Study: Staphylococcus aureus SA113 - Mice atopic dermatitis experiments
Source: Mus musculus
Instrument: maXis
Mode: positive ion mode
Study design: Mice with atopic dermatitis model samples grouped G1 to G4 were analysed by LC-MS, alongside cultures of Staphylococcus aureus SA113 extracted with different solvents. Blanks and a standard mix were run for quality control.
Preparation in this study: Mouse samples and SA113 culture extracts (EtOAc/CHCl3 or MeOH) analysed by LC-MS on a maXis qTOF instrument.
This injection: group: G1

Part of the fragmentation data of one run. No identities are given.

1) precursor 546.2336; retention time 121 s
199.076|3
203.103|100
204.104|7
215.137|10
217.075|4
245.075|22
280.123|4
302.176|4
331.161|5
344.145|9
345.141|3
527.299|4
528.211|4
546.238|33

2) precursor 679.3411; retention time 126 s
186.087|20
244.128|100
248.115|19
249.097|29
266.122|84
267.126|37
288.112|29
305.135|18
323.144|38
408.233|50
436.231|75
437.236|18
676.286|18
677.284|20

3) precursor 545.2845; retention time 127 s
171.112|11
181.101|9
199.100|8
215.138|100
216.144|16
230.113|99
231.107|15
244.142|10
296.115|7
316.188|65
317.186|9
331.156|73
332.165|18
527.278|27

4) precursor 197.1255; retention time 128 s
99.039|43
109.061|30
124.098|43
124.110|42
132.051|49
137.062|35
159.066|36
169.136|100
174.984|37
179.068|40
179.104|65
180.106|30
181.047|30
181.093|50

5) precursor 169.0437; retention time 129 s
95.086|12
109.064|19
141.060|14
152.079|12
169.046|100

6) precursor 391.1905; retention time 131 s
120.063|7
147.076|17
158.117|4
167.109|4
171.116|6
176.075|4
217.135|7
223.091|5
244.127|94
245.131|8
246.118|6
353.203|4
389.227|18
391.196|100

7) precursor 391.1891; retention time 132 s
101.073|8
120.082|13
129.061|9
147.078|14
197.131|11
218.136|11
223.093|9
227.107|13
244.128|100
245.131|35
246.133|11
270.184|8
389.194|12
389.236|13

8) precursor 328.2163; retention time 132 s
116.071|100
127.097|10
129.094|11
148.059|8
157.121|8
171.114|9
185.164|68
186.168|16
197.127|9
211.117|8
213.159|99
214.164|16
229.143|15
309.136|11

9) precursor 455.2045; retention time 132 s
127.051|4
169.133|6
213.091|8
215.139|100
216.141|12
244.133|10
245.133|5
251.096|4
253.100|5
255.110|4
262.152|4
338.135|5
437.204|10
455.208|37

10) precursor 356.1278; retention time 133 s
84.043|20
98.985|26
116.068|35
118.086|100
179.074|30
225.128|21
228.097|17
233.109|19
251.136|23
259.049|18
264.081|19
265.053|19
270.107|21
321.152|24

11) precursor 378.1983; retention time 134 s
102.054|12
116.069|98
129.102|10
136.074|14
192.078|10
215.115|9
235.143|67
236.143|13
244.125|16
263.138|100
264.134|10
365.145|8
376.192|9
378.201|17

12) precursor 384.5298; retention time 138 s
110.071|51
166.059|19
169.133|21
183.146|30
197.125|30
211.141|23
217.117|100
235.116|26
249.095|27
266.123|51
286.174|55
296.161|59
314.170|43
363.181|22
